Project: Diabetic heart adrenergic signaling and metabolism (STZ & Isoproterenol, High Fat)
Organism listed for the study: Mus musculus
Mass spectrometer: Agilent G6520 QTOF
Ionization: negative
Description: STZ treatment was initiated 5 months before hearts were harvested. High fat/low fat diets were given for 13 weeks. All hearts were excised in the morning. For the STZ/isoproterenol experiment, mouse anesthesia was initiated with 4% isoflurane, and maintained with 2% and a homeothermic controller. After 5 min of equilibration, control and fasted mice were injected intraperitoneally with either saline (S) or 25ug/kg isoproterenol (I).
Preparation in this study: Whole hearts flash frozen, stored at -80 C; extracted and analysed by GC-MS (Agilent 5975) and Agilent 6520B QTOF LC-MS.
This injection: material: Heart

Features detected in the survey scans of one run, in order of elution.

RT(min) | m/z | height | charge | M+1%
19.19 | 283.264 | 7.5e2 | - | -
19.19 | 515.281 | 7.1e2 | - | -
19.21 | 177.043 | 7.8e2 | - | -
19.22 | 476.336 | 1.2e3 | - | -
19.22 | 617.353 | 8.2e2 | - | -
19.24 | 176.901 | 1.4e3 | - | -
19.24 | 259.921 | 9.8e2 | - | -
19.24 | 416.272 | 9.7e2 | - | -
19.24 | 216.914 | 8.4e2 | - | -
19.26 | 337.900 | 9.1e2 | - | -
19.26 | 673.358 | 8.7e2 | - | -
19.27 | 211.934 | 7.2e2 | - | -
19.29 | 365.906 | 8.6e2 | - | -
19.29 | 513.292 | 8.0e2 | - | -
19.29 | 195.907 | 8.0e2 | - | -
19.31 | 321.198 | 7.6e2 | - | -
19.31 | 532.317 | 7.5e2 | - | -
19.32 | 459.313 | 9.6e2 | - | -
19.32 | 617.348 | 8.3e2 | - | -
19.32 | 591.339 | 7.5e2 | - | -
19.32 | 409.286 | 6.8e2 | - | -
19.34 | 501.270 | 1.2e3 | - | -
19.34 | 235.924 | 9.5e2 | - | -
19.34 | 318.888 | 7.9e2 | - | -
19.36 | 348.917 | 1.3e3 | - | -
19.36 | 477.270 | 1.2e3 | - | -
19.36 | 59.016 | 1.2e3 | - | -
19.36 | 504.299 | 1.1e3 | - | -
19.36 | 335.903 | 1.0e3 | - | -
19.36 | 88.989 | 9.4e2 | - | -
19.37 | 293.893 | 1.5e3 | - | -
19.37 | 348.913 | 1.3e3 | - | -
19.37 | 364.242 | 1.3e3 | - | -
19.37 | 309.104 | 1.0e3 | - | -
19.37 | 199.955 | 9.0e2 | - | -
19.39 | 255.234 | 9.5e2 | - | -
19.39 | 136.893 | 9.2e2 | - | -
19.39 | 455.102 | 8.4e2 | - | -
19.39 | 283.267 | 7.7e2 | - | -
19.39 | 177.042 | 7.4e2 | - | -
